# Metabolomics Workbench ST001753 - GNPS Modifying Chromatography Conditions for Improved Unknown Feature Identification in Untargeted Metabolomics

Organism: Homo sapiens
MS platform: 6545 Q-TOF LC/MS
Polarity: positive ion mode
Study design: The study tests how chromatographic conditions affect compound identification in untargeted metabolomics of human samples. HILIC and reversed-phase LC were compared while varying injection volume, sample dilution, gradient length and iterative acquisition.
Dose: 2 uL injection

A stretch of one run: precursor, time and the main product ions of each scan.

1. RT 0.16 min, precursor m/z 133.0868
<mz_values>45.0342 55.0512 86.0971 105.0682</mz_values>
<intensity_values>999 69 140 83</intensity_values>

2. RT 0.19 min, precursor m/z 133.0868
<mz_values>45.0338 67.0532 79.0529 105.0709 118.0791</mz_values>
<intensity_values>999 89 198 124 75</intensity_values>

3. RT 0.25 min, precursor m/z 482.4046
<mz_values>45.0345 45.0444 57.0319 85.1015 89.0606 131.0654 133.0852 153.0903 177.1106 183.1663 185.1506 240.2314 243.1553 253.0936 265.1685 283.1736 335.1175 437.2339 441.7980 465.3699</mz_values>
<intensity_values>220 280 46 82 701 71 681 31 169 48 36 144 76 94 70 999 124 90 67 34</intensity_values>

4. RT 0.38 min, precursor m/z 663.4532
<mz_values>133.0863 153.0872 159.1405 180.1428 199.1253 259.1945 279.2031 333.2266 383.1364 495.2537 504.4786 546.8541 547.3382 551.3256 551.7155 552.3217 589.5933 607.3865 608.3931 628.5666 663.4584</mz_values>
<intensity_values>84 84 47 69 41 65 46 45 72 62 67 48 75 327 43 101 93 999 185 43 936</intensity_values>

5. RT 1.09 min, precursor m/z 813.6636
<mz_values>184.0732 185.0770</mz_values>
<intensity_values>999 62</intensity_values>

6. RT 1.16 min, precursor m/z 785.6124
<mz_values>184.0732 185.0769</mz_values>
<intensity_values>999 41</intensity_values>

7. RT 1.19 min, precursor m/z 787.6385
<mz_values>184.0735 185.0768</mz_values>
<intensity_values>999 44</intensity_values>

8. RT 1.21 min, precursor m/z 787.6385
<mz_values>184.0735 185.0764</mz_values>
<intensity_values>999 55</intensity_values>

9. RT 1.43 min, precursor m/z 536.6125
<mz_values>45.0454 59.0477 59.0612 87.0423 95.0845 99.0434 100.1072 115.0782 128.1079 155.1399 195.0991 239.2375 267.2686 281.0528 281.2925 282.0532 282.2758 295.1208 298.3427 299.1306 299.3023 341.0206 415.0187 421.2624 459.1786 489.1783 500.2871 536.6105</mz_values>
<intensity_values>33 21 28 19 27 27 10 36 15 34 8 36 43 37 39 36 9 12 27 13 25 9 11 9 16 13 10 999</intensity_values>

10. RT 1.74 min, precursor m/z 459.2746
<mz_values>45.0344 45.0446 46.0377 59.0588 74.0974 85.0274 87.0407 89.0596 90.0614 93.0664 100.1138 119.0879 123.0391 131.0717 133.0854 139.1086 177.1134 184.1373 207.0896 221.0402 237.1058 269.1283 331.0471 351.1071 397.2751 418.1600 427.1710 442.1657</mz_values>
<intensity_values>631 999 60 68 159 49 87 951 84 65 152 169 92 53 558 153 185 115 67 97 44 73 52 38 74 36 83 90</intensity_values>

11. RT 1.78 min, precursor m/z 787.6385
<mz_values>184.0733 185.0763</mz_values>
<intensity_values>999 60</intensity_values>

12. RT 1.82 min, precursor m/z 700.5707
<mz_values>56.0487 113.0589 118.0835 123.1155 135.0816 184.0728 264.2675 265.2753 302.1951 377.3390 502.4944 503.5009 520.5123 521.5076 682.5599 683.5562</mz_values>
<intensity_values>38 38 34 38 38 999 226 60 50 41 193 46 389 102 508 105</intensity_values>
